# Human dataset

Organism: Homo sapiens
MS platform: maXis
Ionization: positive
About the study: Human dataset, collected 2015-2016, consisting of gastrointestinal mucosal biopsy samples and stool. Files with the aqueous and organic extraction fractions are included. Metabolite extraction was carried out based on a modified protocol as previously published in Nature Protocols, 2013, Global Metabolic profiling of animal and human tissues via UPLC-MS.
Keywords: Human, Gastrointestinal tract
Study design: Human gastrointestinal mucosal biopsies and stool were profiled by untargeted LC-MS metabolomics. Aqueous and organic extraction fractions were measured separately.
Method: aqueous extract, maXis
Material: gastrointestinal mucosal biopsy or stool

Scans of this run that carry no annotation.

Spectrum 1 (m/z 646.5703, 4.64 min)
       m/e  intensity
=====================
  104.0521         24
  110.0699         28
  120.0786         45
  129.1007        100
  136.0759         27
  159.0755         38
  173.1294         36
  185.0907         26
  186.0926         29
  201.1233         25
  206.0969         30
  207.1078         29
  208.1143         23
  226.1553         27
  233.1568         26
  251.1225         56
  267.1045         27
  279.1157         30
  313.1906         24
  488.2774         24
  644.0095         45
  645.0227         28

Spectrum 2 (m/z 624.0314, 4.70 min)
       m/e  intensity
=====================
  289.9427          1
  331.9521          2
  351.9606          1
  393.9701          3
  413.9768          2
  415.9725          2
  455.9854          3
  475.9938          3
  477.9879          5
  540.0052         12
  541.0065          2
  558.0162          4
  622.0293        100
  624.0323          3

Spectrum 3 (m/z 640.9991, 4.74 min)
       m/e  intensity
=====================
  129.1011        100
  157.1335         22
  167.0759         23
  186.0847         24
  199.1079         25
  200.1731         25
  209.0923         25
  226.1166         23
  227.1003         74
  242.1160         22
  242.1859         28
  326.1835         25
  327.1994         22
  341.1379         39
  355.2041         22
  356.1667         22
  396.1729         22
  419.1961         25
  426.2729         24
  437.2196         23
  479.1833         23
  602.0210         55

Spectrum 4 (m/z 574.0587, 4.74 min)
       m/e  intensity
=====================
  110.0722         21
  120.0757         19
  129.1012         29
  134.0429         18
  142.0633         23
  143.1137         22
  159.0892        100
  170.0587         40
  186.1228         22
  194.0864         23
  220.1072         33
  227.0989         17
  237.1359         47
  238.1341         24
  243.1368         18
  244.1051         22
  277.1114         18
  334.1838         18
  341.1778         20
  350.2181         26
  451.2642         19
  572.0276         18

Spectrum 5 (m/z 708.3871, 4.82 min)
       m/e  intensity
=====================
  120.0798         86
  129.0639         20
  129.1003        100
  153.1032         22
  155.1150         31
  160.0877         17
  187.0725         17
  199.1062         17
  217.0834         16
  219.1000         16
  226.1556         17
  233.1659         46
  240.1348         28
  261.1566         29
  280.1660         24
  283.1352         19
  298.1335         17
  346.2458         16
  377.1507         16
  398.2171         21
  527.2833         20
  602.0228         19

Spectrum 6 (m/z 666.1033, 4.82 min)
       m/e  intensity
=====================
  110.0729         10
  129.1021         19
  136.0604          9
  159.0931         10
  189.1283          7
  199.1074         12
  201.0854         10
  226.1164         11
  227.0997          8
  248.1578          8
  250.1170          9
  296.1211         10
  311.2019          8
  319.1425          9
  387.4188          7
  397.9871          7
  423.9877          7
  451.9048          7
  558.0170         12
  602.0107          8
  622.0278        100
  623.0278         11

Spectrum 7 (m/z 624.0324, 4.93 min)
       m/e  intensity
=====================
  331.9533          1
  351.9582          1
  393.9695          3
  413.9752          1
  415.9705          2
  455.9853          2
  475.9925          2
  477.9875          4
  540.0043         12
  541.0043          1
  558.0141          4
  622.0286        100
  624.0320          3

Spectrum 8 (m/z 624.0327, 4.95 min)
       m/e  intensity
=====================
  289.9415          1
  331.9523          2
  351.9597          1
  393.9688          3
  413.9746          2
  415.9707          2
  455.9853          3
  475.9917          3
  477.9885          5
  540.0051         13
  541.0081          2
  558.0153          5
  622.0289        100
  624.0311          3

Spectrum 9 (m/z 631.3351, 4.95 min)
       m/e  intensity
=====================
  129.1016         39
  130.0638         22
  159.0902         60
  166.0596         33
  169.0921         19
  173.0899         20
  183.1139         23
  185.0887         20
  186.1213         34
  197.0951         19
  199.1079         19
  229.1187         25
  237.1314        100
  238.1336         29
  252.1487         19
  266.1700         18
  300.1630         19
  350.2148         26
  352.1948         29
  416.2598         26
  451.2660         37
  624.3175         20

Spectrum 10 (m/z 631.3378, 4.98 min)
       m/e  intensity
=====================
  110.0695         41
  120.0783         29
  129.1017         47
  136.0727         30
  159.0903         28
  166.0596         69
  183.1095         32
  186.0871         26
  186.1180         47
  209.1357         31
  216.0945         29
  226.1563         25
  227.1021         52
  237.1331        100
  251.1492         45
  252.1502         26
  272.1775         26
  298.1343         34
  359.1892         27
  372.1530         24
  451.2646         32
  538.2715         38

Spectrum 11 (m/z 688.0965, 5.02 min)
       m/e  intensity
=====================
  110.0685         72
  120.0798        100
  129.1011         50
  136.0746         25
  152.0532         27
  172.0715         28
  199.0722         28
  213.0939         24
  228.1290         27
  241.0989         27
  256.1064         24
  271.9276         27
  283.1363         37
  405.2207         27
  413.6876         22
  457.9960         32
  540.0029         51
  582.0215         23
  602.0176         77
  604.2488         23
  638.9764         24
  657.0097         23

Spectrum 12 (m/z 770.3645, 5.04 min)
       m/e  intensity
=====================
  110.0741         28
  129.1012        100
  136.0737         38
  159.0916         48
  169.0955         42
  169.1335         38
  174.0956         26
  199.1075         28
  226.1139         27
  226.1523         25
  227.1043         33
  228.1388         24
  238.1101         23
  240.1306         26
  241.0838         25
  243.1348         27
  259.0883         68
  272.1229         27
  294.1766         25
  353.1410         23
  388.1352         37
  478.2599         31

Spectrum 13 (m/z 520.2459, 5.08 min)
       m/e  intensity
=====================
  110.0712         41
  113.0687         14
  119.0504         20
  120.0786         25
  132.1022         15
  136.0747        100
  138.0640         20
  166.0614         15
  174.0900         18
  192.1028         35
  207.1223         22
  235.1173         54
  236.1178         21
  237.1220         82
  238.1252         23
  245.1312         17
  257.1379         21
  283.1427         12
  285.1349         40
  364.1776         15
  382.1507         14
  382.1848         29

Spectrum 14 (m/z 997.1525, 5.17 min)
       m/e  intensity
=====================
  110.0721         31
  129.0998         72
  162.1078         31
  169.1338         53
  172.1120         50
  183.1111         31
  186.0857         54
  197.1313         64
  199.1086         57
  213.0860         37
  214.1578         32
  217.1372         30
  226.1149         34
  227.1015        100
  241.0835         32
  243.1395         37
  257.1208         30
  315.1329         39
  355.1559         46
  356.1646         44
  387.1505         31
  618.3118         35

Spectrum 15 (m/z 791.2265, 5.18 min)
       m/e  intensity
=====================
  101.0700         51
  110.0704         68
  129.0644         35
  129.1016        100
  186.0864         53
  195.0800         42
  199.1062         56
  215.1384         51
  223.1511         43
  226.1548         61
  227.1000         75
  231.1225         62
  240.0965         99
  240.1346         45
  241.0828         45
  242.1485         38
  243.1336         45
  257.1205         41
  355.1584         62
  368.1576         36
  426.1582         36
  483.2181         40

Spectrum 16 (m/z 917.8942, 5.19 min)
       m/e  intensity
=====================
  104.0517         15
  129.1019         58
  130.1050         21
  136.0757         36
  159.0742         21
  166.0852         21
  172.1139         42
  186.0866         16
  195.0774         17
  197.1259         20
  201.1243         16
  212.1020         23
  217.1364        100
  218.1406         17
  227.1021         34
  230.1140         20
  244.1287         17
  245.1310         29
  297.1892         18
  325.1838         20
  343.1946         17
  483.2145         19

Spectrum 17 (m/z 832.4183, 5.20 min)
       m/e  intensity
=====================
  110.0700         49
  120.0801         60
  129.0640         43
  129.1023         91
  169.0973         61
  186.0859         47
  197.1276         58
  199.1076         53
  215.1393         86
  226.1161         71
  227.1024        100
  228.1053         49
  231.1205         79
  240.0991         97
  243.1364         50
  244.1243         65
  251.1472         59
  257.1222         45
  297.1161         49
  355.1619         74
  369.1407         49
  371.1940         45

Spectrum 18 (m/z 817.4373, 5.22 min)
       m/e  intensity
=====================
  101.0712         32
  102.0586         40
  110.0718         36
  120.0824         45
  129.1034        100
  136.0758         31
  143.1200         31
  171.1160         42
  172.1195         26
  181.0996         25
  197.1319         31
  199.1115         51
  217.1355         35
  226.1236         28
  227.1055         49
  240.1026         36
  240.1328         40
  251.1498         30
  258.1112         42
  292.1385         33
  354.1790         25
  355.1637         61

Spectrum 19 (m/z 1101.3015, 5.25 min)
       m/e  intensity
=====================
  129.1051         28
  136.0787         11
  159.0801          6
  166.0895          9
  172.1191         25
  200.1443          7
  212.1080         13
  217.1424        100
  218.1445         10
  223.1129          6
  226.1250          6
  227.1083          7
  230.1192          9
  245.1371         27
  270.1520          7
  297.1990         11
  324.1632          7
  325.1941         10
  371.2024          6
  541.2756          6
  612.3113          8
  740.4102         14

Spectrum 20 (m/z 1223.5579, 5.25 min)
       m/e  intensity
=====================
  104.0556          7
  129.1053         26
  169.1017          8
  172.1188         32
  200.1443          9
  212.1067         17
  217.1417        100
  218.1446         18
  226.1234          6
  227.1080          9
  230.1201         10
  245.1376         32
  246.1387          7
  260.1107         12
  297.1980         11
  324.1621         10
  325.1939         13
  329.1877          9
  468.2575          8
  541.2753          8
  612.3093          9
  740.4121         15

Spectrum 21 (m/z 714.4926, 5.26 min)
       m/e  intensity
=====================
  102.0569         19
  104.0552         20
  110.0736         25
  120.0828         17
  129.1048        100
  136.0785         41
  149.0774         28
  181.1010         14
  186.1275         19
  187.1485         39
  197.1335         15
  201.1288         16
  214.1595         17
  215.1453         25
  240.1392         18
  243.0835         18
  260.1119         62
  261.1658         14
  300.1265         16
  304.1212         15
  373.1970         21
  401.1758         17

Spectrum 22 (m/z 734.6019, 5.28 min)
       m/e  intensity
=====================
  120.0833         60
  129.1051         83
  136.0786         69
  141.1047         14
  155.0836         14
  166.0896         44
  169.1003         16
  172.1186         51
  199.1118         14
  200.1423         20
  212.1075         37
  215.1440         19
  217.1412        100
  223.1125         24
  226.1238         21
  227.1073         23
  230.1181         26
  243.1391         13
  244.1351         17
  245.1375         20
  297.1969         23
  325.1928         19

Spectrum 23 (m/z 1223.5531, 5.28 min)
       m/e  intensity
=====================
  129.1057         26
  136.0783          7
  166.0888          8
  172.1188         28
  200.1431          9
  212.1083          9
  217.1411        100
  218.1435         12
  219.1392          7
  226.1228          9
  227.1086          9
  230.1181         10
  245.1371         28
  260.1124          9
  270.1506          7
  297.1975         14
  324.1600          8
  325.1936         11
  541.2717          9
  612.3089          7
  641.2628          8
  740.4081         11

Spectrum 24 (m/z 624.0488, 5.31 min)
       m/e  intensity
=====================
  331.9618          2
  351.9681          1
  393.9809          2
  413.9866          2
  415.9827          1
  455.9991          2
  476.0049          3
  478.0013          5
  540.0189         12
  541.0198          2
  558.0298          4
  622.0460        100
  624.0482          2

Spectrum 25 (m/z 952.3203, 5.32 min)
       m/e  intensity
=====================
  104.0562         33
  120.0823         30
  129.1051         91
  149.0771         37
  187.1474         44
  200.1429         26
  201.1284         30
  215.1442         26
  217.1425         38
  243.0871         44
  260.1116        100
  300.1258         41
  344.1911         25
  357.1857         25
  373.1985         38
  383.1650         26
  520.2660         37
  619.3261         24
  726.4387         26
  782.4667         24
  789.9869         32
  854.0262         27

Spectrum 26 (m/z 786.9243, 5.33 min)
       m/e  intensity
=====================
  120.0827         37
  129.1043         97
  136.0780         80
  155.0838         20
  166.0885         42
  169.1006         15
  172.1180         52
  200.1425         16
  212.1060         27
  215.1435         23
  217.1403        100
  218.1438         16
  223.1109         24
  226.1224         18
  227.1074         26
  230.1175         19
  243.1404         16
  244.1335         17
  245.1351         17
  297.1969         27
  325.1918         27
  618.3261         14

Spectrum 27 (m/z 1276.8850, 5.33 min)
       m/e  intensity
=====================
  104.0544         38
  120.0832         51
  129.1042         62
  136.0782         66
  230.1165         43
  237.1311         35
  238.1233         52
  256.1324         39
  308.0974         32
  329.1542         61
  339.1732         44
  357.1828         45
  467.2327         34
  485.2441         87
  537.1558         32
  539.1516         34
  565.1614         48
  593.1613         43
  668.1926         41
  766.2168        100
  767.2155         49
  841.2428         38

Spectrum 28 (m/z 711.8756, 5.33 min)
       m/e  intensity
=====================
  102.0564         14
  104.0542         15
  110.0727         13
  120.0823         58
  129.1041        100
  136.0785         26
  155.0840          9
  159.0934         20
  173.1304          9
  186.1262         16
  187.1472         15
  195.0903          9
  199.0742         12
  201.1278          9
  215.1409         11
  229.1214          9
  233.1679         12
  235.1102         10
  240.1019         11
  240.1374         12
  260.1107         20
  358.1588         22

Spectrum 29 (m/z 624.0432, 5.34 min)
       m/e  intensity
=====================
  287.9508          1
  289.9478          1
  331.9585          2
  351.9652          1
  393.9768          3
  413.9837          2
  415.9787          2
  455.9951          3
  476.0010          2
  477.9973          6
  540.0149         11
  541.0182          1
  558.0268          4
  622.0413        100
  624.0444          2

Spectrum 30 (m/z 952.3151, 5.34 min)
       m/e  intensity
=====================
  104.0539         31
  120.0830         22
  129.1033         77
  136.0790         28
  149.0751         38
  187.1480         76
  201.1289         34
  215.1414         43
  217.1382         25
  242.1553         20
  243.1379         30
  260.1117        100
  261.1148         27
  261.1636         31
  283.1510         20
  287.1731         24
  344.1895         26
  373.1981         57
  401.1743         25
  520.2625         25
  725.9341         23
  854.5247         21

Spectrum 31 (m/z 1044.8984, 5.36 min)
       m/e  intensity
=====================
  101.0722         54
  110.0721         53
  120.0819         57
  129.1038         91
  136.0777        100
  141.1031         39
  146.0649         29
  166.0874         33
  169.0990         62
  216.1001         66
  226.1221         34
  230.1159         47
  237.1302         45
  238.1211         33
  276.1730         32
  329.1542         57
  339.1700         56
  357.1810         29
  485.2443         38
  668.1943         31
  766.2101         48
  841.2436         35

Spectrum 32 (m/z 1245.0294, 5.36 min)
       m/e  intensity
=====================
  104.0543         20
  129.1036         22
  136.0780         10
  157.0995         11
  174.0616         11
  185.0943         12
  230.1175         10
  237.1329         10
  256.1331         13
  292.0815         22
  305.1027         37
  339.1694         15
  357.1824         15
  408.1118         23
  431.1465         31
  465.1343        100
  466.1372         22
  467.1329         15
  467.2314         15
  485.2404         26
  536.1728         45
  537.1739         18

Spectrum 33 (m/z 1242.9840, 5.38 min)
       m/e  intensity
=====================
  104.0544         22
  129.1039         17
  136.0774         14
  167.0834         10
  230.1170         11
  235.0588         11
  238.1226         11
  256.1324         16
  292.0812         39
  305.1031         39
  339.1700         15
  357.1811         17
  408.1131         23
  431.1467         30
  465.1354        100
  466.1381         20
  467.1324         20
  467.2314         13
  485.2414         31
  536.1730         51
  537.1746         13
  538.1691         10

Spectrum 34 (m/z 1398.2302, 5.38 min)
       m/e  intensity
=====================
  104.0544         17
  185.0933          7
  230.1152          7
  235.0593          7
  292.0813         22
  305.1024         27
  306.1039          7
  339.1720         11
  357.1816         13
  363.1232          7
  374.2098          9
  408.1132         19
  409.1163          6
  431.1472         23
  465.1343        100
  466.1377         27
  467.1324         17
  467.2313          7
  485.2420         20
  536.1727         42
  537.1751         11
  538.1684         10

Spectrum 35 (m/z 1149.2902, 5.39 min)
       m/e  intensity
=====================
  101.0721         25
  110.0722         26
  129.1036         65
  136.0768        100
  167.0845         22
  174.0589         29
  209.1435         22
  216.1019         39
  230.1167         26
  235.1209         21
  237.1304         33
  238.1250         24
  270.1476         39
  305.1027         21
  308.0925         23
  329.1572         21
  339.1689         43
  357.1812         36
  467.2283         25
  485.2443         53
  668.1945         21
  766.2129         32

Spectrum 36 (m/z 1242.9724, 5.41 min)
       m/e  intensity
=====================
  104.0536         22
  129.1026         17
  136.0758         12
  216.0994          9
  230.1142         11
  238.1210         12
  256.1310         19
  292.0800         30
  305.1012         35
  339.1675         13
  357.1790         16
  363.1167         10
  374.2054         11
  408.1095         29
  431.1433         32
  465.1316        100
  466.1342         22
  467.1276         13
  467.2271         11
  485.2383         30
  536.1689         44
  537.1710         11

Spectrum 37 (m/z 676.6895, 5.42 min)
       m/e  intensity
=====================
  129.1010        100
  133.0609         31
  136.0769         33
  159.0774         37
  183.1506        100
  185.0918         22
  203.0679         54
  211.1476         28
  220.0954         47
  240.1349         90
  256.0948         47
  274.1075         29
  275.1093         26
  311.1540         29
  318.0959         56
  328.1188         26
  340.1880         22
  389.1314         50
  415.1622         28
  464.7455         22
  468.2788         30
  660.3449         49

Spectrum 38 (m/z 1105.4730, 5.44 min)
       m/e  intensity
=====================
  101.0689         21
  120.0820         25
  129.1019        100
  136.0757         40
  172.1124         25
  173.0902         20
  212.1043         31
  215.1368         22
  217.1363         39
  223.1062         27
  226.1179         22
  227.1031         28
  228.1339         20
  230.1133         34
  287.1408         37
  297.1909         26
  324.1540         28
  325.1842         41
  618.3175         22
  740.3951         32
  741.3889         22
  803.4081         19

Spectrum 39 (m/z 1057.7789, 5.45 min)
       m/e  intensity
=====================
  110.0713         28
  129.1018         81
  143.1164         54
  173.1286         42
  187.1084         28
  201.1235         30
  228.1323         22
  230.1482         45
  358.1703         39
  414.2346         31
  428.2297         23
  471.2539         23
  513.2999         30
  523.2836         22
  554.2871         27
  593.3198        100
  593.8202         57
  594.3171         25
  594.8197         24
  677.8839         28
  691.3779         27
  784.4149         25

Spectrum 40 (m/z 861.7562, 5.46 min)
       m/e  intensity
=====================
  104.0519         22
  110.0704         62
  120.0797         74
  129.1011         52
  136.0746         69
  147.1114         18
  166.0853         41
  209.0999         16
  230.1110         18
  235.1175         15
  248.1591         31
  266.1224         16
  292.0771         26
  305.0954         24
  337.1966         36
  365.1903         39
  431.1396         15
  436.2279         25
  446.2568         40
  465.1267         35
  786.0471         15
  861.7576        100

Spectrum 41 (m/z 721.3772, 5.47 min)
       m/e  intensity
=====================
  101.0721         23
  110.0689         64
  119.0479         23
  120.0791         57
  129.1016         55
  136.0744        100
  143.1145         18
  145.0976         25
  159.0903         69
  166.0842         31
  169.1315         21
  171.1090         35
  173.1297         19
  186.1229         25
  189.0834         22
  197.1257         18
  201.1202         19
  213.0829         22
  230.1090         18
  235.1163         22
  251.1041         18
  363.1673         20

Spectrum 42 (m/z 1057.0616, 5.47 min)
       m/e  intensity
=====================
  110.0701         36
  120.0800         23
  129.1015        100
  136.0756         17
  143.1169         24
  171.1128         26
  173.1290         34
  201.1210         25
  254.1482         23
  255.1398         17
  283.1401         19
  314.0969         19
  358.1678         31
  514.3073         17
  526.3093         18
  536.7958         17
  593.3146         97
  593.8165         50
  594.3144         17
  691.3727         23
  828.4725         20
  829.4489         18

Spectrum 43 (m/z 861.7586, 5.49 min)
       m/e  intensity
=====================
  110.0705         54
  120.0797         44
  129.1014         31
  136.0748         55
  147.1117         34
  166.0846         17
  171.1120         17
  209.1013         31
  230.1476         15
  248.1589         49
  266.1222         14
  337.1962         61
  365.1896         55
  408.2315         33
  436.2258         33
  446.2587         62
  447.2621         15
  465.1258         20
  622.2886         12
  785.7167         13
  786.0508         15
  861.7586        100

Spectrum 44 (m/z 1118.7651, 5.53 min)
       m/e  intensity
=====================
  104.0532         33
  119.0798         22
  129.1020         26
  136.0742         48
  185.0914         28
  209.1387         21
  235.0569         25
  256.1270         25
  292.0778         47
  305.0974         45
  306.0951         25
  357.1775         26
  408.1032         30
  431.1372         36
  432.1428         21
  449.2137         21
  465.1281        100
  466.1301         38
  467.1202         24
  485.2372         25
  536.1658         40
  537.1638         20

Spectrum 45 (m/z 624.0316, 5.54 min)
       m/e  intensity
=====================
  289.9433          1
  331.9532          2
  351.9613          1
  393.9698          4
  413.9755          3
  415.9724          2
  455.9865          3
  475.9930          4
  477.9881          6
  540.0050         14
  541.0069          2
  558.0152          4
  622.0291        100
  624.0314          3

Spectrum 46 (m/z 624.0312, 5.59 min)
       m/e  intensity
=====================
  331.9529          2
  351.9585          2
  393.9695          4
  413.9760          2
  415.9718          2
  455.9864          3
  457.9811          1
  475.9920          3
  477.9889          5
  540.0046         12
  541.0064          2
  558.0143          3
  622.0290        100
  624.0307          2

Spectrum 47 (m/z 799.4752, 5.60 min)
       m/e  intensity
=====================
  104.0511         40
  110.0709         37
  119.0781         16
  120.0797         81
  121.0834         15
  129.1019         39
  136.0750        100
  137.0782         19
  143.1160         24
  159.0921         15
  166.0858         50
  169.1311         17
  183.1469         19
  197.1262         21
  217.0873         16
  230.1145         29
  237.1308         23
  238.1202         17
  278.1106         17
  305.0995         19
  339.1620         19
  340.1631         19

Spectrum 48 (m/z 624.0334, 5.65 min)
       m/e  intensity
=====================
  289.9415          1
  331.9520          2
  351.9604          1
  393.9693          3
  413.9761          2
  415.9702          3
  455.9869          3
  475.9920          3
  477.9874          5
  540.0048         14
  541.0086          2
  558.0153          5
  622.0295        100
  624.0319          2

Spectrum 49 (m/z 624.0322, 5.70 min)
       m/e  intensity
=====================
  289.9426          1
  331.9529          2
  351.9586          1
  353.9536          1
  393.9697          4
  413.9748          2
  415.9708          2
  455.9856          3
  475.9921          3
  477.9878          5
  540.0052         12
  541.0078          2
  558.0159          4
  622.0291        100
  624.0313          2

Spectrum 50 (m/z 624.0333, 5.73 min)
       m/e  intensity
=====================
  289.9425          1
  331.9516          2
  351.9589          1
  393.9703          4
  413.9751          2
  415.9705          2
  455.9861          3
  475.9925          4
  477.9883          6
  540.0054         12
  541.0077          2
  558.0142          4
  622.0287        100
  624.0312          2

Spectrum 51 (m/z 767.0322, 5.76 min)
       m/e  intensity
=====================
  110.0704         47
  120.0802         71
  129.1021         60
  136.0757        100
  155.0811         28
  166.0635         25
  173.0910         29
  181.0966         34
  185.0868         24
  192.0836         27
  195.0746         23
  197.1307         25
  202.0807         22
  209.1001         58
  230.1157         22
  231.0971         28
  235.1170         28
  237.1362         23
  240.1304         24
  245.0704         27
  257.1989         22
  318.1624         30

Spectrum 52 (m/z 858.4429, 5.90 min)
       m/e  intensity
=====================
  104.0518         28
  110.0711         33
  120.0808         85
  129.1016         75
  136.0742        100
  157.0973         24
  169.1326         28
  198.1281         20
  207.0595         23
  209.1382         19
  215.1356         31
  216.0970         28
  226.1186         21
  230.1130         27
  237.1256         24
  270.1419         25
  292.0806         23
  305.0985         22
  312.1557         19
  465.1310         20
  726.4250         22
  795.3802         22

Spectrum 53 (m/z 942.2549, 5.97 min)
       m/e  intensity
=====================
  104.0521         18
  110.0700         25
  120.0801         86
  129.1021        100
  148.0601         23
  159.0917         21
  169.0955         21
  171.1100         18
  186.1224         23
  201.1205         29
  214.1170         29
  226.1168         19
  226.1545         16
  247.1450         15
  261.1443         23
  267.1460         16
  280.1646         19
  295.1412         17
  302.1000         18
  394.2092         18
  410.1730         20
  707.3359         19

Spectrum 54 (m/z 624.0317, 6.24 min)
       m/e  intensity
=====================
  289.9421          1
  331.9520          2
  351.9592          1
  393.9692          3
  413.9762          2
  415.9714          2
  455.9864          3
  457.9810          1
  475.9924          3
  477.9872          6
  540.0047         11
  541.0059          2
  558.0135          4
  622.0284        100
  624.0341          2

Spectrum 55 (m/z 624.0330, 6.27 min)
       m/e  intensity
=====================
  289.9426          1
  331.9531          1
  351.9596          1
  393.9690          3
  413.9751          2
  415.9725          2
  455.9846          3
  475.9923          3
  477.9881          5
  540.0043         13
  541.0068          1
  558.0140          4
  622.0284        100
  624.0322          2

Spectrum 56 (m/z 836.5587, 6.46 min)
       m/e  intensity
=====================
  110.0708         29
  120.0799         53
  129.1014        100
  136.0759         69
  143.1173         18
  159.0908         40
  181.0925         20
  186.1221         20
  201.1212         24
  213.0862         24
  217.0816         18
  226.1534         25
  229.1159         17
  237.1337         43
  240.1326         25
  244.0950         20
  272.1621         17
  331.1637         17
  350.2183         16
  372.1956         18
  451.2661         18
  773.4398         17

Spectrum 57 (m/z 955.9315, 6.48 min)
       m/e  intensity
=====================
  120.0813         44
  129.1018         58
  136.0756         37
  159.0907         27
  185.0905         25
  201.1236         25
  209.1373         39
  213.0861         47
  215.1418         22
  217.0791         23
  220.1071         50
  226.1544         31
  227.0999         22
  237.1338        100
  254.1569         24
  350.2191         49
  383.1861         29
  451.2629         22
  578.3127         35
  578.8116         26
  654.3276         21
  773.4341         25

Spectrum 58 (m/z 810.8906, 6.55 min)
       m/e  intensity
=====================
  102.0551         14
  103.0528         12
  110.0704         31
  120.0799         37
  129.1018        100
  130.0636         15
  136.0755         64
  159.0905         35
  171.1115         12
  183.1465         18
  201.1219         12
  209.0919         12
  213.1603         12
  215.1398         21
  217.0837         15
  227.1026         13
  231.1227         13
  237.1213         14
  241.0853         16
  242.1869         12
  244.1018         12
  298.1680         12

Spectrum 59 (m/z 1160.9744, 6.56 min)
       m/e  intensity
=====================
  120.0802         99
  129.1020        100
  136.0751         27
  187.1071         23
  201.1221         32
  211.1044         21
  226.1161         25
  228.1721         22
  231.0631         20
  233.1630         23
  235.1097         26
  242.1450         23
  243.1324         27
  244.0941         22
  244.1281         24
  261.1600         33
  284.1210         20
  347.0992         19
  356.2282         31
  357.1709         20
  397.2089         20
  469.3152         21

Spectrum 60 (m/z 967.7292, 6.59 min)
       m/e  intensity
=====================
  110.0711         22
  120.0818         40
  129.1018        100
  136.0747         21
  141.1022         14
  159.0911         19
  183.1097         17
  187.1086         17
  198.0862         18
  215.1015         13
  215.1393         16
  226.0778         15
  228.1369         13
  228.1701         16
  229.1142         14
  231.1709         17
  243.1333         17
  244.0939         14
  244.1278         14
  261.1575         15
  330.1290         17
  356.2252         15

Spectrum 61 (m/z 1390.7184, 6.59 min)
       m/e  intensity
=====================
  104.0536         29
  110.0705         23
  120.0797        100
  129.1018         97
  136.0746         52
  183.1494         31
  189.1240         28
  212.1379         30
  219.1125         32
  240.0990         21
  284.1230         81
  397.2081         25
  436.8909         22
  654.8438         23
  656.3362         33
  656.5989         23
  656.8455         26
  657.1127         24
  678.3630         26
  730.8953         29
  875.1096         23
  913.1521         35

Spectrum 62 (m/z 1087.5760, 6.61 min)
       m/e  intensity
=====================
  120.0806        100
  129.1016         97
  136.0742         28
  173.1270         32
  187.0710         33
  215.1388         28
  216.0967         40
  259.1077         47
  277.1169         34
  477.2416         26
  630.4174         30
  716.4418         36
  716.9398         47
  772.9816         29
  773.4869         40
  823.5093         48
  824.0082         33
  840.3813         36
  889.5303         27
  997.0764         28
 1047.0942         32
 1047.5970         27

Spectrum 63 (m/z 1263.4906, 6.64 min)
       m/e  intensity
=====================
  110.0702         24
  120.0811        100
  129.1022         89
  132.1010         45
  136.0753         68
  141.0996         24
  143.1175         29
  168.1026         22
  189.1223         26
  219.1136         31
  226.1558         22
  249.1577         25
  284.1234         77
  631.8258         24
  649.3380         34
  649.8528         26
  656.5948         27
  656.8377         34
  685.3657         32
  713.1362         30
  730.9044         22
  731.1417         28
